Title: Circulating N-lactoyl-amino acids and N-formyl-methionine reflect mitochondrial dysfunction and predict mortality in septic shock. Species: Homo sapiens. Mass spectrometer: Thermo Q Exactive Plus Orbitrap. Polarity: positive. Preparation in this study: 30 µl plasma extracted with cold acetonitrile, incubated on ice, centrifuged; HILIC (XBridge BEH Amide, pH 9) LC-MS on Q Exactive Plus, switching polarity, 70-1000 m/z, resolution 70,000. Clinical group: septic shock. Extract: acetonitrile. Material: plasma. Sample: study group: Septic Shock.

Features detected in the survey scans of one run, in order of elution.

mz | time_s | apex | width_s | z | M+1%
446.135 | 418 | 4.8e4 | 38 | - | -
239.139 | 419 | 1.2e5 | 9 | - | -
332.193 | 419 | 5.3e4 | 8 | - | -
315.186 | 422 | 5.9e5 | 11 | 1 | 7
291.155 | 422 | 3.0e5 | 11 | 1 | 12
247.140 | 422 | 1.7e5 | 8 | - | -
84.081 | 423 | 9.1e4 | 24 | - | -
297.175 | 423 | 8.3e4 | 10 | - | -
217.155 | 425 | 6.7e4 | 8 | - | -
263.013 | 426 | 4.7e5 | 18 | 1 | 6
278.987 | 426 | 4.4e5 | 12 | 1 | 6
169.058 | 426 | 1.7e5 | 34 | - | -
284.995 | 426 | 1.7e5 | 25 | - | -
185.032 | 426 | 1.2e5 | 30 | - | -
194.033 | 426 | 8.7e4 | 31 | - | -
306.977 | 427 | 7.4e4 | 20 | - | -
305.146 | 428 | 7.6e4 | 8 | - | -
226.116 | 430 | 2.8e5 | 13 | 1 | 9
233.150 | 430 | 2.6e5 | 7 | - | -
242.090 | 430 | 2.5e5 | 13 | 1 | 9
178.059 | 430 | 1.9e5 | 45 | - | -
93.065 | 430 | 1.6e5 | 37 | - | -
90.055 | 430 | 1.4e5 | 60 | - | -
132.102 | 430 | 1.2e5 | 45 | - | -
225.123 | 430 | 7.4e4 | 7 | - | -
109.060 | 430 | 6.0e4 | 25 | - | -
193.010 | 430 | 5.6e4 | 12 | - | -
724.722 | 431 | 3.2e5 | 12 | 2 | 69
204.134 | 431 | 2.8e5 | 10 | 1 | 9
120.066 | 431 | 1.4e5 | 25 | - | -
166.086 | 431 | 1.0e5 | 41 | - | -
196.010 | 431 | 9.1e4 | 17 | - | -
375.098 | 431 | 8.5e4 | 38 | - | -
182.081 | 431 | 7.6e4 | 21 | - | -
133.061 | 434 | 8.9e4 | 38 | - | -
302.135 | 435 | 1.0e5 | 16 | 1 | 14
370.074 | 435 | 5.3e4 | 13 | - | -
104.071 | 436 | 2.3e5 | 94 | - | -
359.124 | 436 | 9.5e4 | 67 | 1 | 15
196.118 | 436 | 7.9e4 | 29 | - | -
430.161 | 436 | 4.8e4 | 65 | - | -
184.073 | 439 | 2.6e5 | 14 | - | -
164.921 | 439 | 6.4e4 | 69 | - | -
304.162 | 442 | 1.7e5 | 8 | - | -
142.939 | 442 | 5.1e4 | 73 | - | -
144.928 | 443 | 6.5e5 | 38 | - | -
88.076 | 443 | 5.3e5 | 14 | - | -
288.167 | 444 | 8.6e4 | 9 | - | -
217.155 | 446 | 2.4e5 | 9 | 1 | 10
263.160 | 446 | 6.6e4 | 12 | - | -
276.155 | 447 | 8.3e4 | 11 | - | -
184.920 | 447 | 8.0e4 | 70 | - | -
204.148 | 453 | 2.0e5 | 12 | - | -
158.129 | 453 | 1.1e5 | 11 | - | -
172.108 | 453 | 8.1e4 | 11 | - | -
250.892 | 455 | 7.7e4 | 65 | - | -
146.926 | 455 | 5.1e4 | 65 | - | -
160.901 | 457 | 1.1e5 | 70 | - | -
226.904 | 457 | 5.2e4 | 49 | - | -
457.022 | 457 | 5.2e4 | 65 | - | -
144.927 | 459 | 6.6e5 | 33 | - | -
114.066 | 459 | 4.2e5 | 38 | - | -
399.144 | 459 | 2.6e5 | 20 | 1 | 18
186.912 | 459 | 1.3e5 | 51 | - | -
234.918 | 459 | 1.1e5 | 62 | - | -
361.020 | 459 | 6.9e4 | 59 | - | -
226.988 | 459 | 5.8e4 | 60 | - | -
315.068 | 459 | 5.1e4 | 9 | - | -
247.165 | 460 | 1.6e5 | 11 | 1 | 11
236.998 | 461 | 6.8e4 | 96 | - | -
164.930 | 463 | 4.9e5 | 51 | - | -
168.946 | 463 | 1.2e5 | 67 | - | -
339.038 | 463 | 1.2e5 | 55 | 1 | 12
202.886 | 463 | 6.5e4 | 49 | - | -
284.889 | 463 | 5.6e4 | 43 | - | -
78.956 | 464 | 8.4e4 | 74 | - | -
117.102 | 465 | 4.6e5 | 11 | 1 | 6
188.139 | 468 | 3.7e5 | 11 | 1 | 8
174.124 | 471 | 7.5e4 | 14 | - | -
242.907 | 472 | 5.5e4 | 33 | - | -
180.904 | 475 | 1.9e5 | 52 | - | -
220.925 | 475 | 1.0e5 | 38 | - | -
122.081 | 476 | 8.0e5 | 69 | - | -
142.948 | 476 | 5.7e5 | 55 | - | -
70.065 | 479 | 1.1e5 | 4 | - | -
317.056 | 480 | 3.5e5 | 305 | - | -
144.113 | 480 | 7.5e4 | 14 | - | -
75.055 | 481 | 3.3e5 | 79 | - | -
219.083 | 482 | 4.4e5 | 13 | 1 | 8
115.087 | 484 | 4.1e5 | 8 | - | -
145.108 | 484 | 2.3e5 | 11 | - | -
129.113 | 484 | 8.9e4 | 6 | - | -
148.108 | 484 | 7.4e4 | 10 | - | -
175.125 | 485 | 4.8e5 | 18 | - | -
175.129 | 485 | 3.3e5 | 18 | - | -
213.075 | 485 | 2.5e5 | 13 | - | -
175.144 | 485 | 1.4e5 | 14 | - | -
175.195 | 485 | 1.4e5 | 18 | - | -
235.057 | 485 | 1.3e5 | 13 | - | -
175.044 | 485 | 1.2e5 | 8 | - | -
99.092 | 485 | 1.2e5 | 4 | - | -
175.104 | 485 | 1.1e5 | 14 | - | -
179.090 | 485 | 9.1e4 | 10 | - | -
177.061 | 485 | 7.5e4 | 27 | - | -
295.078 | 485 | 6.7e4 | 13 | - | -
146.081 | 485 | 6.0e4 | 450 | - | -
520.121 | 485 | 4.9e4 | 11 | - | -
158.092 | 486 | 7.0e5 | 10 | 1 | 7
246.181 | 486 | 4.2e5 | 7 | 1 | 15
349.230 | 486 | 3.3e5 | 9 | - | -
256.300 | 486 | 1.1e5 | 66 | - | -
371.212 | 486 | 7.4e4 | 10 | - | -
73.063 | 486 | 5.6e4 | 12 | - | -
87.079 | 486 | 4.8e4 | 19 | - | -
115.095 | 486 | 4.7e4 | 169 | - | -
131.090 | 487 | 5.4e5 | 5 | 1 | 7
70.065 | 487 | 4.2e5 | 18 | - | -
112.087 | 487 | 3.2e5 | 15 | 1 | 9
85.076 | 487 | 1.2e5 | 18 | - | -
146.092 | 487 | 1.1e5 | 11 | - | -
252.134 | 487 | 1.0e5 | 9 | - | -
174.088 | 487 | 9.4e4 | 13 | - | -
129.113 | 487 | 9.2e4 | 7 | - | -
365.188 | 487 | 6.1e4 | 7 | - | -
173.103 | 487 | 5.4e4 | 14 | - | -
115.087 | 489 | 6.3e5 | 7 | - | -
88.076 | 489 | 6.2e5 | 7 | - | -
99.092 | 489 | 4.5e5 | 6 | - | -
191.139 | 489 | 3.3e5 | 12 | - | -
100.076 | 489 | 3.0e5 | 15 | - | -
207.051 | 489 | 2.4e5 | 14 | - | -
289.053 | 489 | 2.2e5 | 19 | - | -
98.096 | 489 | 1.6e5 | 10 | - | -
157.108 | 489 | 1.4e5 | 15 | - | -
113.107 | 489 | 9.9e4 | 14 | - | -
114.103 | 489 | 8.4e4 | 16 | - | -
247.043 | 489 | 5.3e4 | 20 | - | -
142.086 | 489 | 4.9e4 | 16 | - | -
80.049 | 490 | 3.9e5 | 10 | - | -
311.035 | 490 | 1.6e5 | 19 | - | -
189.150 | 490 | 1.4e5 | 5 | - | -
85.065 | 490 | 1.3e5 | 10 | - | -
147.106 | 490 | 1.2e5 | 10 | - | -
273.080 | 490 | 1.2e5 | 21 | - | -
175.093 | 490 | 1.1e5 | 5 | - | -
74.024 | 490 | 7.6e4 | 18 | - | -
485.144 | 490 | 7.1e4 | 14 | - | -
149.117 | 490 | 6.9e4 | 18 | - | -
155.079 | 490 | 6.8e4 | 31 | - | -
183.110 | 490 | 6.8e4 | 9 | - | -
130.081 | 490 | 6.8e4 | 6 | - | -
375.138 | 490 | 6.2e4 | 10 | - | -
82.065 | 490 | 5.0e4 | 18 | - | -
147.121 | 491 | 5.7e4 | 13 | - | -
175.096 | 491 | 5.1e4 | 12 | - | -
175.138 | 491 | 4.9e4 | 16 | - | -
112.076 | 492 | 6.0e4 | 32 | - | -
127.098 | 494 | 7.3e5 | 6 | - | -
128.071 | 494 | 6.3e5 | 19 | 1 | 8
129.102 | 494 | 4.7e5 | 13 | 1 | 7
80.049 | 494 | 3.8e5 | 6 | - | -
185.069 | 494 | 2.0e5 | 15 | - | -
359.164 | 494 | 1.8e5 | 11 | - | -
190.157 | 494 | 1.8e5 | 10 | - | -
144.138 | 494 | 1.7e5 | 10 | - | -
101.107 | 494 | 1.4e5 | 24 | - | -
170.098 | 494 | 9.1e4 | 14 | - | -
98.060 | 494 | 8.4e4 | 85 | - | -
231.069 | 494 | 7.9e4 | 21 | - | -
536.078 | 494 | 7.1e4 | 20 | - | -
327.008 | 494 | 7.0e4 | 27 | - | -
141.139 | 494 | 6.9e4 | 13 | - | -
293.218 | 494 | 4.9e4 | 13 | - | -
463.161 | 494 | 4.7e4 | 19 | - | -
114.066 | 495 | 3.7e5 | 61 | - | -
175.112 | 495 | 3.5e5 | 14 | - | -
179.128 | 495 | 2.9e5 | 10 | 2 | 14
357.249 | 495 | 2.2e5 | 9 | 1 | 16
136.022 | 495 | 1.5e5 | 16 | - | -
514.096 | 495 | 1.0e5 | 27 | - | -
260.197 | 495 | 9.3e4 | 8 | - | -
492.114 | 495 | 9.1e4 | 25 | - | -
144.102 | 495 | 8.3e4 | 19 | - | -
477.150 | 495 | 4.7e4 | 18 | - | -
128.953 | 501 | 6.4e5 | 6 | - | -
80.049 | 502 | 3.8e5 | 9 | - | -
128.953 | 509 | 7.0e5 | 17 | - | -
158.922 | 509 | 8.9e4 | 299 | - | -
176.141 | 513 | 4.8e4 | 10 | - | -
128.953 | 522 | 6.1e5 | 12 | - | -
298.187 | 527 | 1.2e5 | 16 | 1 | 17
128.953 | 535 | 5.6e5 | 5 | - | -
122.081 | 543 | 9.0e5 | 349 | - | -
177.087 | 543 | 3.3e5 | 173 | - | -
344.014 | 543 | 1.7e5 | 52 | 1 | 12
257.074 | 543 | 7.1e4 | 177 | - | -
471.976 | 543 | 5.1e4 | 64 | - | -
367.991 | 544 | 7.4e5 | 68 | 1 | 11
147.076 | 544 | 5.1e5 | 102 | - | -
130.050 | 544 | 4.1e5 | 120 | - | -
